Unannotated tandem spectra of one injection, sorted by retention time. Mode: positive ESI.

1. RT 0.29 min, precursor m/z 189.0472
mz 65.984 intens 2
mz 68.982 intens 2
mz 72.082 intens 4
mz 83.010 intens 39
mz 84.010 intens 3
mz 84.082 intens 11
mz 85.007 intens 5
mz 85.025 intens 11
mz 86.994 intens 2
mz 98.988 intens 2
mz 100.035 intens 6
mz 100.076 intens 6
mz 101.020 intens 100
mz 102.021 intens 10
mz 103.018 intens 13
mz 111.016 intens 11
mz 113.012 intens 2
mz 118.047 intens 3
mz 119.031 intens 65
mz 120.032 intens 6
mz 121.029 intens 4
mz 129.015 intens 23
mz 130.018 intens 2
mz 131.013 intens 2
mz 137.041 intens 30
mz 138.041 intens 3
mz 139.039 intens 4
mz 143.042 intens 2
mz 147.026 intens 23
mz 148.024 intens 4
mz 149.024 intens 3
mz 165.036 intens 6

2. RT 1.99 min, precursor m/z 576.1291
mz 105.033 intens 6
mz 174.023 intens 28
mz 180.067 intens 9
mz 192.033 intens 49
mz 210.045 intens 33
mz 211.046 intens 3
mz 218.012 intens 72
mz 219.017 intens 7
mz 222.005 intens 3
mz 224.030 intens 3
mz 228.054 intens 18
mz 236.025 intens 100
mz 237.027 intens 8
mz 254.034 intens 76
mz 255.034 intens 14
mz 272.046 intens 16
mz 309.092 intens 19
mz 327.103 intens 48
mz 328.106 intens 5
mz 340.044 intens 3
mz 345.112 intens 21
mz 346.114 intens 5
mz 353.080 intens 15
mz 354.082 intens 4
mz 358.059 intens 9
mz 371.094 intens 9
mz 379.058 intens 3
mz 397.071 intens 90
mz 398.076 intens 26
mz 399.072 intens 4
mz 415.081 intens 77
mz 416.084 intens 16
mz 417.084 intens 4
mz 454.036 intens 4
mz 471.037 intens 5
mz 510.054 intens 5

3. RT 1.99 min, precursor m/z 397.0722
mz 105.034 intens 9
mz 118.065 intens 4
mz 126.056 intens 4
mz 129.102 intens 4
mz 136.078 intens 5
mz 141.104 intens 3
mz 147.044 intens 4
mz 160.009 intens 3
mz 163.008 intens 5
mz 163.118 intens 4
mz 165.023 intens 4
mz 165.055 intens 6
mz 174.023 intens 100
mz 175.026 intens 13
mz 180.066 intens 4
mz 186.125 intens 7
mz 187.110 intens 6
mz 192.034 intens 82
mz 193.039 intens 9
mz 210.045 intens 66
mz 211.046 intens 9
mz 218.013 intens 38
mz 222.004 intens 3
mz 228.057 intens 23
mz 229.056 intens 3
mz 236.023 intens 40
mz 237.023 intens 6
mz 254.036 intens 22

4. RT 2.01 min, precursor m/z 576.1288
mz 105.035 intens 7
mz 174.023 intens 32
mz 180.067 intens 6
mz 192.033 intens 38
mz 193.040 intens 5
mz 210.043 intens 31
mz 218.013 intens 69
mz 219.018 intens 7
mz 224.034 intens 4
mz 228.054 intens 14
mz 236.023 intens 99
mz 237.028 intens 12
mz 238.027 intens 3
mz 254.034 intens 100
mz 255.038 intens 12
mz 272.045 intens 15
mz 273.048 intens 3
mz 309.091 intens 18
mz 310.099 intens 4
mz 327.103 intens 26
mz 328.104 intens 8
mz 340.053 intens 3
mz 345.113 intens 22
mz 353.085 intens 7
mz 358.056 intens 7
mz 371.094 intens 11
mz 383.086 intens 5
mz 397.071 intens 82
mz 398.074 intens 18
mz 399.075 intens 5
mz 401.061 intens 3
mz 415.082 intens 85
mz 416.086 intens 16
mz 453.028 intens 3
mz 510.056 intens 5
mz 574.358 intens 4

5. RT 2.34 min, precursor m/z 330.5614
mz 84.082 intens 16
mz 124.040 intens 2
mz 129.104 intens 3
mz 130.086 intens 14
mz 134.061 intens 3
mz 136.071 intens 3
mz 144.045 intens 10
mz 147.111 intens 3
mz 156.081 intens 3
mz 159.115 intens 2
mz 162.056 intens 100
mz 163.058 intens 11
mz 164.068 intens 2
mz 174.025 intens 3
mz 184.008 intens 3
mz 190.018 intens 4
mz 192.036 intens 7
mz 202.018 intens 13
mz 206.012 intens 4
mz 208.061 intens 3
mz 210.045 intens 6
mz 218.015 intens 3
mz 220.028 intens 20
mz 224.021 intens 2
mz 229.155 intens 5
mz 236.025 intens 6
mz 238.039 intens 9
mz 246.009 intens 20
mz 254.038 intens 4
mz 256.048 intens 9
mz 264.020 intens 30
mz 268.192 intens 19
mz 269.191 intens 3
mz 282.028 intens 28
mz 283.037 intens 6
mz 300.042 intens 2

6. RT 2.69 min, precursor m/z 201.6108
mz 79.054 intens 5
mz 82.054 intens 5
mz 83.060 intens 18
mz 91.056 intens 7
mz 93.044 intens 22
mz 98.061 intens 4
mz 103.054 intens 9
mz 105.069 intens 5
mz 109.064 intens 5
mz 110.072 intens 100
mz 111.073 intens 4
mz 120.080 intens 23
mz 121.105 intens 5
mz 128.063 intens 4

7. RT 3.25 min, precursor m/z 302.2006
mz 84.083 intens 3
mz 86.097 intens 94
mz 87.101 intens 5
mz 95.086 intens 3
mz 103.055 intens 3
mz 107.050 intens 5
mz 110.072 intens 6
mz 116.073 intens 2
mz 120.081 intens 12
mz 129.103 intens 3
mz 130.086 intens 3
mz 132.102 intens 10
mz 133.103 intens 3
mz 136.077 intens 2
mz 138.084 intens 2
mz 143.118 intens 100
mz 144.122 intens 13
mz 147.116 intens 3
mz 149.097 intens 2
mz 151.079 intens 4
mz 154.123 intens 3
mz 156.117 intens 2
mz 165.019 intens 3
mz 171.113 intens 2
mz 180.100 intens 3
mz 182.100 intens 2
mz 185.125 intens 3
mz 195.112 intens 3
mz 209.115 intens 2
mz 253.169 intens 5
mz 256.191 intens 3
mz 263.141 intens 4

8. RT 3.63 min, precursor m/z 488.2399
mz 86.097 intens 5
mz 102.055 intens 2
mz 108.045 intens 8
mz 109.052 intens 4
mz 120.081 intens 7
mz 122.060 intens 16
mz 126.055 intens 7
mz 129.102 intens 3
mz 138.055 intens 27
mz 139.059 intens 2
mz 148.040 intens 3
mz 166.050 intens 100
mz 166.088 intens 2
mz 167.054 intens 9
mz 170.118 intens 7
mz 251.140 intens 2
mz 295.165 intens 11
mz 296.169 intens 2
mz 341.172 intens 3
mz 488.240 intens 19

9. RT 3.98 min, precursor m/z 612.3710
mz 86.097 intens 40
mz 120.081 intens 8
mz 129.104 intens 12
mz 143.119 intens 12
mz 157.134 intens 100
mz 158.137 intens 9
mz 171.114 intens 23
mz 180.103 intens 15
mz 185.129 intens 44
mz 185.165 intens 7
mz 186.127 intens 9
mz 199.108 intens 17
mz 204.134 intens 17
mz 227.102 intens 39
mz 229.154 intens 9
mz 242.150 intens 62
mz 243.153 intens 11
mz 270.182 intens 34
mz 284.197 intens 13
mz 301.153 intens 16
mz 318.176 intens 27
mz 327.240 intens 20
mz 340.185 intens 19
mz 341.180 intens 6
mz 341.220 intens 14
mz 343.164 intens 7
mz 344.166 intens 9
mz 355.233 intens 20
mz 383.265 intens 8
mz 414.237 intens 7
mz 426.305 intens 7
mz 431.260 intens 22
mz 454.231 intens 15
mz 454.302 intens 13
mz 466.233 intens 15
mz 609.328 intens 10

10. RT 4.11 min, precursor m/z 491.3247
mz 84.079 intens 4
mz 86.097 intens 17
mz 98.983 intens 4
mz 104.106 intens 4
mz 110.072 intens 7
mz 116.073 intens 5
mz 120.082 intens 27
mz 121.102 intens 4
mz 123.042 intens 7
mz 125.000 intens 6
mz 129.103 intens 5
mz 162.076 intens 5
mz 166.065 intens 8
mz 177.131 intens 4
mz 180.104 intens 7
mz 183.151 intens 4
mz 184.074 intens 100
mz 185.165 intens 8
mz 201.125 intens 6
mz 213.159 intens 4
mz 219.146 intens 5
mz 225.106 intens 4
mz 229.158 intens 5
mz 233.165 intens 14
mz 235.116 intens 5
mz 237.113 intens 4
mz 261.158 intens 8
mz 269.135 intens 5
mz 277.096 intens 4
mz 279.169 intens 9
mz 338.190 intens 4
mz 345.143 intens 8
mz 478.280 intens 4
mz 489.237 intens 5
mz 489.302 intens 6
mz 489.355 intens 4

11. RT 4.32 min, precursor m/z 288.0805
mz 67.054 intens 3
mz 77.006 intens 7
mz 95.089 intens 6
mz 105.071 intens 3
mz 107.047 intens 3
mz 109.064 intens 3
mz 111.078 intens 3
mz 115.053 intens 3
mz 117.068 intens 3
mz 123.046 intens 3
mz 123.083 intens 3
mz 133.106 intens 3
mz 135.080 intens 3
mz 137.060 intens 3
mz 137.131 intens 4
mz 139.075 intens 4
mz 145.103 intens 5
mz 159.028 intens 17
mz 161.131 intens 5
mz 166.065 intens 5
mz 167.073 intens 6
mz 168.079 intens 4
mz 169.055 intens 7
mz 171.113 intens 3
mz 182.059 intens 3
mz 183.070 intens 8
mz 184.074 intens 8
mz 194.061 intens 16
mz 195.068 intens 15
mz 196.071 intens 4
mz 200.055 intens 20
mz 201.032 intens 3
mz 202.032 intens 13
mz 228.048 intens 100
mz 229.052 intens 9
mz 230.043 intens 4

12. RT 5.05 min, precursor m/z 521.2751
mz 107.086 intens 3
mz 109.064 intens 3
mz 123.043 intens 2
mz 123.081 intens 3
mz 133.100 intens 3
mz 139.112 intens 2
mz 148.006 intens 2
mz 149.095 intens 3
mz 157.103 intens 3
mz 169.133 intens 2
mz 171.093 intens 3
mz 173.134 intens 3
mz 197.127 intens 4
mz 199.087 intens 2
mz 200.142 intens 2
mz 211.088 intens 2
mz 215.117 intens 4
mz 227.152 intens 3
mz 310.179 intens 3
mz 328.203 intens 4
mz 447.293 intens 60
mz 448.298 intens 14
mz 449.298 intens 3
mz 465.287 intens 2
mz 486.265 intens 6
mz 518.346 intens 3
mz 519.313 intens 100

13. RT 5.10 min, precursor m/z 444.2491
mz 81.070 intens 4
mz 94.066 intens 4
mz 95.084 intens 4
mz 119.086 intens 7
mz 120.081 intens 5
mz 122.060 intens 16
mz 123.082 intens 5
mz 124.077 intens 8
mz 133.103 intens 5
mz 138.092 intens 100
mz 139.094 intens 5
mz 140.108 intens 12
mz 145.101 intens 4
mz 147.118 intens 6
mz 149.096 intens 7
mz 159.117 intens 9
mz 161.095 intens 4
mz 161.133 intens 5
mz 167.107 intens 4
mz 171.121 intens 6
mz 173.132 intens 5
mz 189.126 intens 5
mz 207.149 intens 28
mz 233.164 intens 5
mz 235.144 intens 10
mz 251.176 intens 48
mz 252.177 intens 6
mz 255.119 intens 4
mz 279.171 intens 6
mz 355.261 intens 14
mz 411.223 intens 8
mz 424.325 intens 4
mz 429.232 intens 15
mz 430.237 intens 4
mz 442.329 intens 18
mz 444.248 intens 15

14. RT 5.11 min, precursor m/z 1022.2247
mz 159.118 intens 5
mz 173.131 intens 2
mz 337.256 intens 8
mz 338.255 intens 4
mz 343.263 intens 2
mz 355.263 intens 91
mz 356.266 intens 23
mz 357.270 intens 3
mz 373.274 intens 100
mz 374.279 intens 24
mz 391.284 intens 60
mz 392.287 intens 20
mz 817.592 intens 5
mz 818.580 intens 3

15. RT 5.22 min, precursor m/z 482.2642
mz 86.097 intens 12
mz 107.086 intens 4
mz 109.102 intens 6
mz 119.074 intens 4
mz 120.078 intens 4
mz 123.043 intens 4
mz 123.082 intens 3
mz 126.127 intens 5
mz 132.081 intens 3
mz 158.096 intens 17
mz 159.101 intens 4
mz 160.078 intens 9
mz 160.113 intens 4
mz 161.134 intens 3
mz 162.113 intens 12
mz 169.132 intens 12
mz 175.110 intens 5
mz 176.107 intens 41
mz 177.110 intens 5
mz 181.084 intens 4
mz 188.144 intens 21
mz 203.118 intens 7
mz 245.166 intens 10
mz 273.160 intens 3
mz 279.169 intens 6
mz 289.191 intens 43
mz 290.193 intens 10
mz 317.180 intens 53
mz 318.185 intens 11
mz 335.188 intens 100
mz 336.194 intens 22
mz 353.200 intens 50
mz 354.205 intens 10
mz 355.198 intens 3
mz 427.245 intens 7
mz 428.354 intens 3

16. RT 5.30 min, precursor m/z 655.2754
mz 81.072 intens 1
mz 97.064 intens 1
mz 120.079 intens 2
mz 123.041 intens 2
mz 131.088 intens 1
mz 159.117 intens 1
mz 177.054 intens 4
mz 179.070 intens 1
mz 180.102 intens 3
mz 181.083 intens 2
mz 197.078 intens 2
mz 209.077 intens 2
mz 223.095 intens 1
mz 237.110 intens 2
mz 251.084 intens 1
mz 255.117 intens 1
mz 268.100 intens 1
mz 271.115 intens 2
mz 274.271 intens 2
mz 281.142 intens 1
mz 311.182 intens 1
mz 311.215 intens 1
mz 312.149 intens 1
mz 313.164 intens 1
mz 337.163 intens 1
mz 337.227 intens 1
mz 341.152 intens 2
mz 355.265 intens 2
mz 359.169 intens 1
mz 365.237 intens 1
mz 373.275 intens 2
mz 461.334 intens 2
mz 596.256 intens 3
mz 597.264 intens 2
mz 653.312 intens 2
mz 655.274 intens 100

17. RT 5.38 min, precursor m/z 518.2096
mz 108.080 intens 6
mz 113.061 intens 5
mz 120.080 intens 4
mz 123.042 intens 4
mz 123.080 intens 4
mz 150.093 intens 4
mz 162.056 intens 4
mz 166.087 intens 22
mz 168.103 intens 14
mz 179.096 intens 18
mz 180.100 intens 17
mz 184.073 intens 8
mz 195.101 intens 6
mz 214.033 intens 15
mz 228.048 intens 46
mz 229.053 intens 7
mz 255.121 intens 5
mz 275.174 intens 8
mz 293.187 intens 7
mz 311.146 intens 4
mz 390.174 intens 11
mz 391.178 intens 4
mz 393.126 intens 100
mz 394.131 intens 34
mz 395.135 intens 14
mz 395.232 intens 6
mz 413.235 intens 14
mz 431.244 intens 28
mz 432.251 intens 6
mz 449.255 intens 24
mz 467.265 intens 17
mz 468.272 intens 7
mz 500.370 intens 5
mz 515.333 intens 28
mz 515.449 intens 6
mz 516.335 intens 13

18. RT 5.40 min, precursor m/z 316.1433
mz 95.086 intens 7
mz 97.065 intens 5
mz 107.085 intens 8
mz 109.065 intens 6
mz 111.045 intens 4
mz 120.082 intens 5
mz 121.100 intens 11
mz 123.082 intens 10
mz 123.115 intens 4
mz 124.075 intens 9
mz 125.081 intens 4
mz 135.119 intens 8
mz 137.061 intens 6
mz 138.090 intens 13
mz 139.073 intens 6
mz 143.087 intens 5
mz 145.103 intens 4
mz 147.119 intens 5
mz 149.096 intens 6
mz 162.092 intens 7
mz 169.088 intens 4
mz 173.132 intens 6
mz 180.103 intens 100
mz 181.105 intens 23
mz 188.041 intens 5
mz 196.065 intens 5
mz 204.034 intens 29
mz 206.047 intens 17
mz 220.133 intens 7
mz 222.043 intens 26
mz 223.046 intens 10
mz 224.058 intens 17
mz 225.063 intens 4
mz 227.143 intens 5
mz 240.052 intens 22
mz 242.073 intens 13

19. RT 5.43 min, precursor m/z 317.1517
mz 96.082 intens 2
mz 120.081 intens 6
mz 121.088 intens 4
mz 124.076 intens 6
mz 138.092 intens 8
mz 160.043 intens 2
mz 162.091 intens 3
mz 166.086 intens 2
mz 178.055 intens 3
mz 180.102 intens 100
mz 181.106 intens 9
mz 188.039 intens 2
mz 192.032 intens 2
mz 204.033 intens 20
mz 205.037 intens 2
mz 206.050 intens 21
mz 207.052 intens 3
mz 210.045 intens 3
mz 222.043 intens 20
mz 223.050 intens 4
mz 224.059 intens 15
mz 225.062 intens 2
mz 240.054 intens 14
mz 241.061 intens 2
mz 242.070 intens 8
mz 258.065 intens 5

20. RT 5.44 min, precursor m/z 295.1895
mz 83.086 intens 5
mz 96.081 intens 5
mz 106.065 intens 10
mz 107.082 intens 4
mz 108.081 intens 11
mz 110.059 intens 9
mz 120.081 intens 11
mz 121.098 intens 6
mz 122.060 intens 3
mz 123.044 intens 9
mz 123.080 intens 5
mz 124.076 intens 14
mz 125.083 intens 15
mz 126.092 intens 19
mz 131.073 intens 40
mz 132.081 intens 6
mz 136.075 intens 9
mz 138.091 intens 7
mz 140.077 intens 5
mz 154.075 intens 24
mz 162.090 intens 4
mz 164.070 intens 7
mz 166.086 intens 100
mz 167.090 intens 11
mz 168.101 intens 12
mz 179.093 intens 7
mz 180.102 intens 71
mz 181.106 intens 5
mz 211.124 intens 6
mz 225.138 intens 4
mz 263.153 intens 4
mz 269.126 intens 4
mz 271.143 intens 8
mz 272.147 intens 4
mz 283.143 intens 4
mz 285.158 intens 8

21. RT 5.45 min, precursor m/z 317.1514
mz 95.085 intens 4
mz 96.082 intens 2
mz 105.070 intens 2
mz 120.081 intens 8
mz 121.066 intens 3
mz 121.090 intens 4
mz 124.076 intens 8
mz 125.082 intens 2
mz 129.070 intens 2
mz 134.094 intens 3
mz 138.092 intens 7
mz 139.006 intens 3
mz 149.059 intens 3
mz 160.045 intens 4
mz 162.092 intens 3
mz 166.087 intens 5
mz 168.033 intens 2
mz 175.112 intens 3
mz 178.056 intens 5
mz 180.102 intens 100
mz 181.104 intens 10
mz 192.033 intens 2
mz 196.061 intens 3
mz 198.045 intens 2
mz 204.033 intens 32
mz 205.036 intens 5
mz 206.048 intens 19
mz 214.075 intens 2
mz 222.044 intens 32
mz 223.047 intens 4
mz 224.059 intens 12
mz 240.055 intens 22
mz 241.059 intens 3
mz 242.071 intens 8

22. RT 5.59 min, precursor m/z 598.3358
mz 146.060 intens 3
mz 159.116 intens 3
mz 162.055 intens 100
mz 163.058 intens 8
mz 180.101 intens 10
mz 181.084 intens 2
mz 190.050 intens 43
mz 191.052 intens 5
mz 195.098 intens 3
mz 208.060 intens 54
mz 209.064 intens 7
mz 237.110 intens 2
mz 295.152 intens 2
mz 303.170 intens 5
mz 337.249 intens 3
mz 355.265 intens 10
mz 356.257 intens 2
mz 413.266 intens 2

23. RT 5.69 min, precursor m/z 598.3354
mz 162.055 intens 100
mz 163.058 intens 11
mz 190.050 intens 39
mz 191.052 intens 4
mz 208.060 intens 46
mz 209.063 intens 6
mz 337.253 intens 2
mz 355.261 intens 4

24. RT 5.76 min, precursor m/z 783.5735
mz 145.101 intens 3
mz 215.179 intens 3
mz 245.154 intens 2
mz 293.247 intens 6
mz 309.257 intens 57
mz 310.261 intens 15
mz 315.229 intens 6
mz 319.241 intens 3
mz 327.268 intens 4
mz 333.239 intens 3
mz 337.252 intens 20
mz 338.255 intens 5
mz 355.263 intens 87
mz 356.266 intens 24
mz 357.273 intens 5
mz 373.273 intens 100
mz 374.276 intens 28
mz 375.279 intens 4
mz 391.283 intens 41
mz 392.286 intens 11

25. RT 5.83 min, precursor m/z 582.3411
mz 95.088 intens 3
mz 121.104 intens 7
mz 123.043 intens 4
mz 123.081 intens 5
mz 125.097 intens 3
mz 133.104 intens 3
mz 137.057 intens 5
mz 146.060 intens 100
mz 147.063 intens 12
mz 151.076 intens 4
mz 159.115 intens 4
mz 162.055 intens 14
mz 163.060 intens 4
mz 163.114 intens 3
mz 174.055 intens 47
mz 175.059 intens 6
mz 185.134 intens 3
mz 190.049 intens 10
mz 192.065 intens 46
mz 193.070 intens 7
mz 195.100 intens 3
mz 197.080 intens 6
mz 208.060 intens 12
mz 209.079 intens 4
mz 221.118 intens 4
mz 237.109 intens 6
mz 267.117 intens 3
mz 281.100 intens 3
mz 295.149 intens 4
mz 309.134 intens 3
mz 337.236 intens 6
mz 353.246 intens 3
mz 355.264 intens 17
mz 356.267 intens 6
mz 579.345 intens 4
mz 580.353 intens 5

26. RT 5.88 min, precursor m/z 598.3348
mz 146.060 intens 17
mz 162.055 intens 100
mz 163.058 intens 10
mz 190.049 intens 57
mz 191.052 intens 6
mz 208.060 intens 85
mz 209.063 intens 9
mz 213.162 intens 2
mz 227.143 intens 2
mz 245.153 intens 4
mz 337.247 intens 3
mz 355.262 intens 55
mz 356.266 intens 19
mz 357.268 intens 2

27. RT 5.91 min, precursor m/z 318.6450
mz 81.070 intens 10
mz 95.086 intens 12
mz 105.070 intens 16
mz 107.086 intens 11
mz 119.085 intens 9
mz 131.085 intens 14
mz 133.101 intens 11
mz 145.101 intens 19
mz 147.116 intens 11
mz 159.116 intens 18
mz 173.135 intens 12
mz 174.023 intens 19
mz 177.052 intens 12
mz 184.008 intens 9
mz 185.134 intens 9
mz 194.080 intens 23
mz 199.147 intens 8
mz 202.017 intens 51
mz 206.012 intens 14
mz 210.043 intens 13
mz 213.163 intens 10
mz 218.014 intens 12
mz 220.027 intens 39
mz 224.022 intens 16
mz 236.024 intens 8
mz 238.038 intens 28
mz 246.007 intens 84
mz 247.011 intens 9
mz 254.032 intens 13
mz 254.199 intens 10
mz 256.048 intens 21
mz 264.018 intens 80
mz 265.020 intens 8
mz 282.028 intens 100
mz 283.030 intens 12
mz 300.038 intens 10

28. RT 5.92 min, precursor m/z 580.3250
mz 109.103 intens 2
mz 123.043 intens 4
mz 135.116 intens 3
mz 137.057 intens 3
mz 145.102 intens 3
mz 146.060 intens 56
mz 147.063 intens 7
mz 147.117 intens 5
mz 159.118 intens 5
mz 161.132 intens 5
mz 162.055 intens 100
mz 163.058 intens 9
mz 173.132 intens 4
mz 174.055 intens 33
mz 175.058 intens 3
mz 175.148 intens 3
mz 190.050 intens 32
mz 191.051 intens 3
mz 192.065 intens 33
mz 193.073 intens 4
mz 199.146 intens 4
mz 208.060 intens 45
mz 209.063 intens 7
mz 213.164 intens 3
mz 245.151 intens 5
mz 255.207 intens 3
mz 267.120 intens 2
mz 273.184 intens 4
mz 277.141 intens 3
mz 319.242 intens 2
mz 335.216 intens 8
mz 337.255 intens 5
mz 355.262 intens 72
mz 356.266 intens 21
mz 357.269 intens 3
mz 373.273 intens 3

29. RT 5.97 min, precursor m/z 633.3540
mz 85.029 intens 21
mz 95.084 intens 5
mz 97.065 intens 5
mz 117.071 intens 6
mz 119.085 intens 5
mz 122.026 intens 5
mz 123.040 intens 7
mz 130.085 intens 15
mz 131.085 intens 6
mz 133.102 intens 5
mz 137.058 intens 7
mz 144.100 intens 14
mz 155.084 intens 5
mz 157.101 intens 5
mz 159.085 intens 5
mz 159.115 intens 8
mz 164.036 intens 6
mz 171.114 intens 5
mz 173.131 intens 6
mz 181.084 intens 7
mz 183.065 intens 9
mz 191.108 intens 5
mz 197.079 intens 9
mz 209.075 intens 6
mz 237.111 intens 5
mz 261.139 intens 9
mz 274.112 intens 10
mz 329.159 intens 6
mz 341.152 intens 5
mz 355.260 intens 6
mz 402.213 intens 5
mz 411.254 intens 7
mz 472.341 intens 7
mz 630.353 intens 5
mz 631.330 intens 8
mz 633.353 intens 100

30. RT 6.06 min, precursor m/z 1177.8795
mz 339.268 intens 11
mz 340.271 intens 3
mz 357.278 intens 100
mz 358.281 intens 46
mz 359.284 intens 6
mz 375.288 intens 32
mz 376.292 intens 8
mz 393.298 intens 4
mz 767.578 intens 5
mz 768.582 intens 3
mz 785.589 intens 26
mz 786.592 intens 14
mz 787.595 intens 4

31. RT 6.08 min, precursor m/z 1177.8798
mz 339.268 intens 6
mz 357.278 intens 100
mz 358.281 intens 26
mz 359.284 intens 3
mz 375.288 intens 17
mz 376.292 intens 4
mz 767.579 intens 2
mz 785.588 intens 11
mz 786.592 intens 6

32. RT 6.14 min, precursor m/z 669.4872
mz 123.041 intens 14
mz 124.049 intens 6
mz 137.056 intens 6
mz 137.133 intens 6
mz 139.074 intens 7
mz 165.054 intens 7
mz 175.112 intens 6
mz 181.084 intens 9
mz 189.124 intens 5
mz 193.085 intens 7
mz 195.099 intens 7
mz 197.079 intens 11
mz 235.132 intens 4
mz 237.109 intens 9
mz 237.149 intens 5
mz 251.089 intens 8
mz 251.123 intens 6
mz 253.104 intens 9
mz 281.135 intens 6
mz 282.279 intens 5
mz 283.115 intens 5
mz 293.136 intens 6
mz 295.154 intens 5
mz 299.045 intens 5
mz 299.257 intens 10
mz 311.143 intens 4
mz 329.159 intens 6
mz 337.150 intens 4
mz 345.142 intens 5
mz 351.178 intens 7
mz 357.143 intens 5
mz 381.189 intens 5
mz 666.463 intens 10
mz 667.358 intens 8
mz 667.420 intens 7
mz 669.488 intens 100

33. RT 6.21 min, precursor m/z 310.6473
mz 95.086 intens 14
mz 105.070 intens 11
mz 107.085 intens 15
mz 119.086 intens 18
mz 121.028 intens 9
mz 121.099 intens 9
mz 123.044 intens 11
mz 123.081 intens 11
mz 133.101 intens 9
mz 143.085 intens 8
mz 145.101 intens 24
mz 147.119 intens 11
mz 157.101 intens 12
mz 159.117 intens 24
mz 161.132 intens 9
mz 171.114 intens 7
mz 184.006 intens 53
mz 185.132 intens 13
mz 186.022 intens 55
mz 199.147 intens 14
mz 202.018 intens 41
mz 204.033 intens 18
mz 213.159 intens 8
mz 220.028 intens 47
mz 222.046 intens 27
mz 230.012 intens 100
mz 238.037 intens 42
mz 239.180 intens 10
mz 240.052 intens 10
mz 248.022 intens 96
mz 249.028 intens 13
mz 253.139 intens 7
mz 254.202 intens 10
mz 266.032 intens 86
mz 267.035 intens 12
mz 284.040 intens 8

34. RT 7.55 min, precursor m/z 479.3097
mz 95.088 intens 6
mz 109.063 intens 5
mz 109.101 intens 5
mz 121.102 intens 4
mz 123.042 intens 21
mz 125.096 intens 5
mz 137.057 intens 10
mz 137.094 intens 8
mz 138.060 intens 6
mz 149.132 intens 4
mz 153.053 intens 5
mz 165.090 intens 10
mz 177.086 intens 5
mz 179.103 intens 6
mz 181.082 intens 6
mz 187.038 intens 7
mz 193.081 intens 10
mz 195.098 intens 4
mz 203.082 intens 5
mz 203.102 intens 4
mz 219.098 intens 6
mz 235.130 intens 5
mz 237.107 intens 8
mz 251.125 intens 5
mz 263.124 intens 8
mz 265.101 intens 5
mz 315.220 intens 5
mz 327.189 intens 6
mz 395.256 intens 10
mz 407.211 intens 4
mz 415.335 intens 4
mz 419.321 intens 4
mz 476.333 intens 5
mz 477.284 intens 5
mz 477.345 intens 11
mz 479.310 intens 100

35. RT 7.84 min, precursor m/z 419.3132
mz 109.065 intens 10
mz 109.099 intens 6
mz 115.072 intens 7
mz 119.086 intens 5
mz 123.042 intens 12
mz 137.055 intens 7
mz 137.097 intens 14
mz 139.075 intens 6
mz 163.146 intens 8
mz 165.090 intens 100
mz 166.093 intens 7
mz 169.085 intens 10
mz 177.161 intens 7
mz 179.064 intens 8
mz 193.080 intens 10
mz 197.077 intens 9
mz 203.176 intens 6
mz 205.121 intens 5
mz 237.109 intens 7
mz 251.125 intens 6
mz 277.143 intens 5
mz 329.152 intens 6
mz 361.269 intens 15
mz 363.173 intens 9
mz 363.251 intens 5
mz 417.218 intens 6
mz 417.255 intens 9
mz 417.292 intens 12

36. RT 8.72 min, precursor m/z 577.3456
mz 95.085 intens 3
mz 101.062 intens 4
mz 123.042 intens 11
mz 123.082 intens 4
mz 137.057 intens 5
mz 139.074 intens 5
mz 165.088 intens 6
mz 179.066 intens 5
mz 179.104 intens 4
mz 181.081 intens 5
mz 191.067 intens 4
mz 193.082 intens 7
mz 195.098 intens 6
mz 197.078 intens 6
mz 207.100 intens 3
mz 209.077 intens 6
mz 211.092 intens 7
mz 221.113 intens 3
mz 223.090 intens 5
mz 237.107 intens 7
mz 255.117 intens 9
mz 283.110 intens 6
mz 291.120 intens 3
mz 309.163 intens 4
mz 313.157 intens 5
mz 327.139 intens 3
mz 329.152 intens 8
mz 347.174 intens 4
mz 367.206 intens 3
mz 461.357 intens 3
mz 501.386 intens 3
mz 574.423 intens 6
mz 575.298 intens 5
mz 575.354 intens 4
mz 575.452 intens 8
mz 577.343 intens 100

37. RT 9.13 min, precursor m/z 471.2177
mz 95.084 intens 31
mz 109.064 intens 25
mz 109.101 intens 19
mz 111.079 intens 15
mz 121.099 intens 17
mz 123.042 intens 68
mz 123.079 intens 22
mz 137.059 intens 31
mz 137.097 intens 19
mz 139.074 intens 20
mz 165.049 intens 19
mz 177.086 intens 19
mz 179.067 intens 17
mz 181.083 intens 63
mz 183.063 intens 23
mz 191.067 intens 16
mz 193.081 intens 37
mz 195.098 intens 29
mz 197.076 intens 51
mz 207.099 intens 22
mz 209.077 intens 22
mz 221.116 intens 25
mz 225.114 intens 15
mz 237.109 intens 23
mz 249.110 intens 28
mz 251.127 intens 15
mz 255.118 intens 18
mz 265.104 intens 21
mz 267.119 intens 47
mz 281.135 intens 22
mz 305.126 intens 43
mz 325.166 intens 19
mz 361.191 intens 100
mz 362.189 intens 22
mz 469.232 intens 20
mz 469.278 intens 17

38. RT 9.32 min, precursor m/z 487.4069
mz 97.064 intens 1
mz 121.062 intens 1
mz 123.042 intens 13
mz 123.079 intens 4
mz 123.115 intens 2
mz 137.057 intens 4
mz 137.097 intens 2
mz 138.067 intens 2
mz 139.077 intens 3
mz 155.072 intens 2
mz 163.072 intens 1
mz 179.105 intens 3
mz 181.082 intens 5
mz 183.060 intens 2
mz 193.082 intens 2
mz 195.099 intens 3
mz 197.078 intens 3
mz 207.098 intens 2
mz 209.076 intens 6
mz 221.111 intens 2
mz 223.092 intens 2
mz 235.129 intens 2
mz 237.105 intens 2
mz 239.089 intens 3
mz 255.117 intens 5
mz 267.118 intens 2
mz 269.133 intens 3
mz 271.116 intens 2
mz 279.152 intens 2
mz 283.111 intens 3
mz 297.129 intens 2
mz 375.213 intens 1
mz 431.347 intens 2
mz 485.262 intens 3
mz 485.390 intens 9
mz 487.407 intens 100

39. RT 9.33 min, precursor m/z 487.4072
mz 95.084 intens 3
mz 97.066 intens 3
mz 109.100 intens 2
mz 121.063 intens 3
mz 123.041 intens 11
mz 123.081 intens 4
mz 123.117 intens 3
mz 137.059 intens 6
mz 151.146 intens 3
mz 164.082 intens 3
mz 165.088 intens 2
mz 169.082 intens 2
mz 177.087 intens 2
mz 179.104 intens 2
mz 181.084 intens 6
mz 183.061 intens 3
mz 191.064 intens 2
mz 193.083 intens 3
mz 195.098 intens 5
mz 197.076 intens 5
mz 209.077 intens 8
mz 211.089 intens 3
mz 223.091 intens 6
mz 237.109 intens 2
mz 253.137 intens 2
mz 255.120 intens 4
mz 279.118 intens 2
mz 279.153 intens 3
mz 297.130 intens 3
mz 341.154 intens 2
mz 431.273 intens 2
mz 471.301 intens 2
mz 485.236 intens 2
mz 485.265 intens 3
mz 485.390 intens 15
mz 487.408 intens 100

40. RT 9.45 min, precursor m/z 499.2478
mz 109.101 intens 12
mz 121.060 intens 12
mz 123.041 intens 100
mz 123.080 intens 29
mz 137.057 intens 38
mz 137.097 intens 12
mz 138.063 intens 16
mz 139.073 intens 18
mz 165.053 intens 18
mz 179.065 intens 25
mz 181.083 intens 40
mz 183.061 intens 22
mz 191.066 intens 12
mz 193.084 intens 25
mz 195.097 intens 30
mz 197.077 intens 33
mz 209.075 intens 26
mz 211.095 intens 17
mz 221.113 intens 20
mz 223.094 intens 14
mz 235.128 intens 14
mz 237.108 intens 32
mz 237.144 intens 13
mz 251.121 intens 18
mz 253.104 intens 22
mz 255.118 intens 36
mz 263.123 intens 12
mz 267.117 intens 19
mz 269.135 intens 15
mz 281.137 intens 12
mz 283.109 intens 14
mz 295.151 intens 31
mz 297.125 intens 16
mz 367.171 intens 16
mz 497.272 intens 28
mz 499.248 intens 12

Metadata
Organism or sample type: Mus musculus
Mass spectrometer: maXis
Preparation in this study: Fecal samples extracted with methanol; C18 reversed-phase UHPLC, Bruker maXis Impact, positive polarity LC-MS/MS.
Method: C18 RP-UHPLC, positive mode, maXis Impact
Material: feces
Extract: methanol
Project: SEED Mouse Fecal
Repository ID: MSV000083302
